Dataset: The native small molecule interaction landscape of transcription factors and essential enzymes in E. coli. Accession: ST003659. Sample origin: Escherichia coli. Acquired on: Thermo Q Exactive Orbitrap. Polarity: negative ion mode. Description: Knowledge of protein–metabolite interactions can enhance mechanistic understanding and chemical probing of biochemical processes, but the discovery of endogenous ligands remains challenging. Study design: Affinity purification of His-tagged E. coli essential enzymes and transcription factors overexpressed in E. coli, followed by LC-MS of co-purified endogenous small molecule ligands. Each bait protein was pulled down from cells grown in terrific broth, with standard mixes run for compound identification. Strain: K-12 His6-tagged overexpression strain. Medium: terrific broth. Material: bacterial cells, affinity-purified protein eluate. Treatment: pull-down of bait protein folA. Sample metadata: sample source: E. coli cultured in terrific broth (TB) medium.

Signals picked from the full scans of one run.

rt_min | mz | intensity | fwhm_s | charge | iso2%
0.93 | 250.834 | 1.1e6 | 5 | - | -
0.93 | 266.804 | 1.1e6 | 5 | - | -
0.93 | 186.076 | 9.8e5 | 7 | - | -
0.93 | 119.034 | 9.1e5 | 6 | - | -
0.93 | 133.013 | 8.3e5 | 6 | - | -
0.93 | 212.886 | 8.2e5 | 5 | - | -
0.93 | 234.868 | 8.1e5 | 6 | - | -
0.93 | 248.837 | 8.1e5 | 5 | - | -
0.93 | 132.919 | 7.4e5 | 6 | - | -
0.93 | 147.029 | 7.3e5 | 7 | - | -
0.93 | 214.883 | 6.8e5 | 5 | - | -
0.93 | 210.842 | 6.4e5 | 5 | - | -
0.93 | 156.924 | 6.0e5 | 5 | - | -
0.93 | 270.845 | 5.6e5 | 5 | - | -
0.93 | 117.018 | 5.5e5 | 7 | - | -
0.93 | 252.831 | 5.2e5 | 5 | - | -
0.93 | 236.865 | 5.1e5 | 5 | - | -
0.93 | 272.842 | 5.1e5 | 5 | - | -
0.93 | 105.000 | 4.7e5 | 5 | - | -
0.93 | 292.827 | 4.7e5 | 5 | - | -
0.93 | 294.824 | 4.6e5 | 5 | - | -
0.93 | 154.880 | 4.6e5 | 5 | - | -
0.93 | 223.082 | 4.5e5 | 7 | - | -
0.93 | 308.793 | 4.5e5 | 5 | - | -
0.93 | 193.071 | 4.4e5 | 6 | - | -
0.93 | 159.029 | 4.4e5 | 7 | - | -
0.93 | 237.098 | 4.4e5 | 6 | - | -
0.93 | 208.844 | 4.3e5 | 5 | - | -
0.93 | 352.783 | 3.7e5 | 5 | - | -
0.93 | 372.768 | 3.6e5 | 5 | - | -
0.93 | 376.762 | 3.1e5 | 5 | - | -
0.93 | 203.055 | 3.0e5 | 7 | - | -
0.93 | 190.878 | 2.7e5 | 5 | - | -
0.93 | 192.875 | 2.7e5 | 5 | - | -
0.93 | 189.040 | 2.5e5 | 6 | - | -
0.93 | 214.999 | 2.3e5 | 6 | - | -
0.93 | 158.020 | 2.3e5 | 5 | - | -
0.93 | 267.108 | 2.2e5 | 7 | - | -
0.93 | 191.055 | 2.1e5 | 6 | - | -
0.93 | 281.124 | 2.1e5 | 6 | - | -
